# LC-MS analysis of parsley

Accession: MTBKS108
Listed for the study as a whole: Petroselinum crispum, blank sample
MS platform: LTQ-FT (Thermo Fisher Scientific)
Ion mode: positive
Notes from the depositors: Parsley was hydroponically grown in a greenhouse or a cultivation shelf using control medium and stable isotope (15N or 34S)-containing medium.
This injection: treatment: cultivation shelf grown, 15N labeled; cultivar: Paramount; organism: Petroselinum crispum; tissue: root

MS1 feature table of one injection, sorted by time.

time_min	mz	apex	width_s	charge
11.34	548.698	1.3e5	12	-
11.34	466.734	1.2e5	12	-
11.34	886.541	1.2e5	12	-
11.36	464.736	2.8e5	12	-
11.36	716.621	2.1e5	12	1
11.36	594.703	2.0e5	12	-
11.36	614.297	1.7e5	15	-
11.36	342.819	1.7e5	12	-
11.36	632.659	1.7e5	12	-
11.36	552.869	1.5e5	15	-
11.36	678.665	1.2e5	12	-
11.55	269.102	1.9e5	8	-
11.59	491.150	1.7e5	9	-
11.59	653.203	1.3e5	8	-
11.65	667.218	2.2e5	11	1
11.65	505.166	1.7e5	7	-
11.68	614.289	2.5e5	15	-
11.68	394.902	1.3e5	11	-
11.68	502.599	1.3e5	5	-
11.71	552.861	2.6e5	9	-
11.71	691.071	2.6e5	13	-
11.71	298.137	2.0e5	9	-
11.71	502.605	1.2e5	11	-
11.74	614.283	3.1e5	9	-
11.74	149.070	2.6e5	11	-
11.74	517.717	2.4e5	26	-
11.74	964.826	2.3e5	26	-
11.74	962.245	2.2e5	26	-
11.74	519.212	2.1e5	28	1
11.74	843.097	2.1e5	26	-
11.74	562.953	2.1e5	28	-
11.74	614.741	1.8e5	28	-
11.74	516.973	1.8e5	26	-
11.74	967.422	1.8e5	26	-
11.74	560.321	1.8e5	26	-
11.74	561.196	1.7e5	26	-
11.74	959.676	1.6e5	28	-
11.74	789.785	1.5e5	15	-
11.74	884.378	1.4e5	7	3
11.74	675.751	1.3e5	28	-
11.74	481.134	1.3e5	28	-
11.74	677.024	1.2e5	30	-
11.74	673.221	1.2e5	30	-
11.74	667.793	1.2e5	15	-
11.77	815.355	3.3e5	17	2
11.77	614.306	2.2e5	17	-
11.77	296.137	2.1e5	17	-
11.77	750.205	1.9e5	28	-
11.77	552.876	1.8e5	17	-
11.77	594.263	1.6e5	19	-
11.77	747.088	1.5e5	26	-
11.77	748.643	1.4e5	28	-
11.81	297.133	2.1e6	21	-
11.81	592.761	4.4e5	17	-
11.81	1086.804	2.6e5	15	1
11.81	445.197	2.2e5	19	1
11.81	614.318	2.1e5	11	-
11.81	552.887	1.8e5	9	-
11.81	814.856	1.7e5	17	-
11.81	889.888	1.7e5	15	2
11.81	691.105	1.7e5	7	-
11.81	1087.472	1.6e5	11	-
11.81	1120.610	1.5e5	28	-
11.81	790.345	1.5e5	11	3
11.81	562.073	1.4e5	30	-
11.81	938.076	1.4e5	13	3
11.81	1124.113	1.4e5	28	-
11.81	612.647	1.3e5	28	-
11.81	1127.638	1.3e5	24	-
11.81	502.625	1.2e5	9	-
11.84	593.259	1.0e6	19	2
11.84	741.322	3.6e5	15	2
11.84	1087.138	2.4e5	11	-
11.84	987.432	1.9e5	11	3
11.84	740.824	1.7e5	15	-
11.84	592.262	1.6e5	17	-
11.84	789.810	1.4e5	15	-
11.84	888.887	1.3e5	17	-
11.84	1185.764	1.3e5	10	-
11.87	667.291	1.7e5	17	-
11.87	691.090	1.5e5	22	-
11.87	1259.546	1.3e5	10	-
11.87	839.367	1.2e5	13	3
11.90	149.070	2.5e5	19	-
11.90	614.294	2.4e5	19	-
11.90	1086.472	2.2e5	11	-
11.90	552.867	2.1e5	19	-
11.90	691.081	2.0e5	24	-
11.90	502.605	1.4e5	15	-
11.93	789.796	1.2e5	11	-
12.00	614.271	1.8e5	13	-
12.03	653.239	2.6e5	11	1
12.06	493.202	1.3e5	9	1
12.15	493.189	2.7e5	18	1
12.15	491.173	2.1e5	11	1
12.18	331.136	1.3e5	11	1
12.27	365.165	4.6e5	14	1
12.27	183.085	2.1e5	7	1
12.30	183.086	2.2e5	18	1
12.30	183.086	2.1e5	16	1
12.36	653.226	1.4e6	14	1
12.38	1157.395	2.2e5	14	1
12.38	687.255	1.6e5	12	1
12.38	507.192	1.5e5	16	1
12.41	525.202	6.8e5	16	1
12.44	685.239	1.7e6	11	1
12.44	1047.302	7.1e5	14	1
12.44	667.229	5.4e5	11	1
12.44	649.219	2.1e5	12	1
12.48	543.132	1.2e6	18	1
12.48	653.239	6.3e5	16	1
12.48	325.113	4.9e5	16	1
12.48	522.203	3.5e5	14	-
12.48	1027.371	2.8e5	14	1
12.48	1026.372	2.1e5	14	-
12.48	505.176	1.5e5	14	1
12.51	523.200	5.0e5	18	1
12.75	491.187	1.7e5	11	1
12.78	621.226	4.5e5	9	1
12.78	432.207	1.4e5	9	1
12.84	685.239	3.9e5	28	1
12.84	279.110	2.8e5	8	1
12.84	360.150	2.8e5	8	-
12.84	1027.355	2.2e5	27	1
12.84	847.292	1.5e5	27	1
12.87	287.089	3.5e5	13	1
12.87	523.187	1.2e5	30	1
12.89	649.218	6.6e5	20	1
12.89	487.165	4.0e5	23	-
12.89	667.229	2.2e5	23	1
12.92	361.147	4.0e5	50	1
12.92	505.176	2.7e5	28	1
12.97	325.113	1.8e6	25	1
12.97	343.123	2.6e5	28	-
13.03	381.079	6.4e5	61	1
13.03	360.150	3.3e5	51	1
13.03	388.181	2.9e5	21	1
13.03	459.184	2.3e5	12	1
13.06	491.174	1.5e5	17	1
13.23	491.187	1.5e5	39	1
13.25	543.132	3.3e5	19	1
13.25	522.203	1.5e5	21	-
13.31	703.262	4.1e5	28	1
13.31	523.200	2.2e5	15	1
13.31	1045.381	2.1e5	34	1
13.37	1065.312	1.4e5	35	-
13.43	723.195	3.9e5	41	1
13.46	702.266	2.2e5	46	-
13.80	543.132	1.9e5	9	1
13.80	522.203	1.2e5	9	-
13.89	671.095	2.8e5	8	1
13.89	621.187	2.1e5	9	1
13.89	607.208	1.9e5	8	1
13.91	265.081	5.3e5	8	1
13.91	333.131	3.5e5	6	1
13.91	619.141	2.9e5	8	1
13.91	327.141	1.8e5	4	1
13.91	461.199	1.8e5	15	1
13.91	457.168	1.7e5	4	-
13.91	725.284	1.4e5	6	1
13.91	614.289	1.4e5	16	-
13.91	763.263	1.3e5	8	1
13.91	691.082	1.2e5	8	-
13.91	964.826	1.2e5	11	-
13.93	503.210	1.0e6	7	1
13.93	311.082	7.0e5	7	1
13.93	695.208	3.3e5	7	1
13.93	575.156	2.5e5	6	1
13.93	383.157	2.2e5	6	1
13.93	547.200	1.5e5	11	-
13.93	515.210	1.4e5	7	1
13.93	614.300	1.3e5	9	-
13.98	323.087	1.6e5	10	1
14.56	381.079	1.7e5	48	1
14.56	493.171	1.7e5	19	1
14.62	589.069	1.4e5	71	1
14.66	361.147	1.5e5	55	1
14.96	438.980	2.9e5	41	-
14.96	631.007	2.4e5	32	-
14.96	437.972	1.3e5	41	1
15.16	647.075	3.3e5	47	1
18.21	523.214	4.9e5	55	1
20.33	311.082	4.4e5	7	1
20.33	671.095	1.3e5	5	-
20.38	631.007	2.1e5	11	1
20.38	437.972	1.2e5	14	-
20.41	438.980	1.4e5	14	1
20.47	333.131	1.2e5	9	1
20.60	473.235	1.6e5	31	1
21.35	515.173	1.4e5	16	1
21.39	471.183	3.1e5	25	1
21.42	339.141	1.5e5	12	1
21.55	358.170	2.3e5	97	1
21.55	359.167	1.7e5	63	1
21.59	698.307	1.9e5	93	1
23.58	473.235	1.9e5	21	1
24.60	473.235	1.2e5	16	1
24.72	485.093	4.1e5	38	1
24.81	543.112	2.4e5	49	1
25.03	699.304	1.1e6	13	1
